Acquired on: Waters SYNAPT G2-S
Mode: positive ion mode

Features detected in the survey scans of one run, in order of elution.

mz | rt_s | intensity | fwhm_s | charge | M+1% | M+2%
550.650 | 1626 | 5.1e2 | 5 | - | - | -
316.928 | 1626 | 4.9e2 | 6 | - | - | -
562.002 | 1626 | 4.5e2 | 9 | - | - | -
454.277 | 1626 | 4.5e2 | 5 | - | - | -
218.156 | 1626 | 4.5e2 | 9 | - | - | -
208.169 | 1626 | 4.2e2 | 12 | - | - | -
194.118 | 1626 | 3.9e2 | 4 | - | - | -
482.948 | 1626 | 3.6e2 | 11 | - | - | -
217.106 | 1626 | 3.5e2 | 4 | - | - | -
673.416 | 1628 | 9.1e2 | 7 | 2 | 61 | -
598.353 | 1628 | 8.1e2 | 13 | 2 | 37 | -
686.414 | 1628 | 7.1e2 | 5 | - | - | -
491.618 | 1628 | 4.3e2 | 3 | - | - | -
279.092 | 1628 | 4.2e2 | 10 | - | - | -
457.934 | 1628 | 8.7e2 | 3 | - | - | -
545.318 | 1628 | 3.8e2 | 13 | - | - | -
641.877 | 1629 | 1.1e3 | 9 | - | - | -
483.965 | 1629 | 5.9e2 | 16 | - | - | -
675.881 | 1629 | 4.6e2 | 3 | - | - | -
641.882 | 1629 | 7.1e2 | 6 | - | - | -
235.169 | 1629 | 6.2e2 | 10 | - | - | -
535.643 | 1629 | 5.7e2 | 9 | - | - | -
545.309 | 1629 | 4.8e2 | 5 | - | - | -
541.315 | 1629 | 4.5e2 | 4 | 3 | 64 | -
473.283 | 1629 | 4.3e2 | 7 | - | - | -
259.254 | 1629 | 3.7e2 | 5 | - | - | -
422.581 | 1630 | 1.0e3 | 5 | 3 | 78 | -
561.668 | 1630 | 4.6e2 | 4 | - | - | -
327.200 | 1630 | 4.3e2 | 7 | - | - | -
633.366 | 1631 | 6.3e2 | 7 | - | - | -
428.591 | 1631 | 6.0e2 | 7 | - | - | -
634.868 | 1631 | 4.5e2 | 5 | - | - | -
217.105 | 1631 | 4.1e2 | 7 | - | - | -
575.838 | 1631 | 3.7e2 | 9 | - | - | -
633.876 | 1631 | 3.8e2 | 4 | - | - | -
378.227 | 1631 | 3.7e2 | 5 | - | - | -
550.316 | 1632 | 4.3e2 | 2 | - | - | -
590.339 | 1632 | 7.9e2 | 7 | - | - | -
665.386 | 1633 | 5.2e2 | 4 | - | - | -
619.864 | 1633 | 6.8e2 | 2 | - | - | -
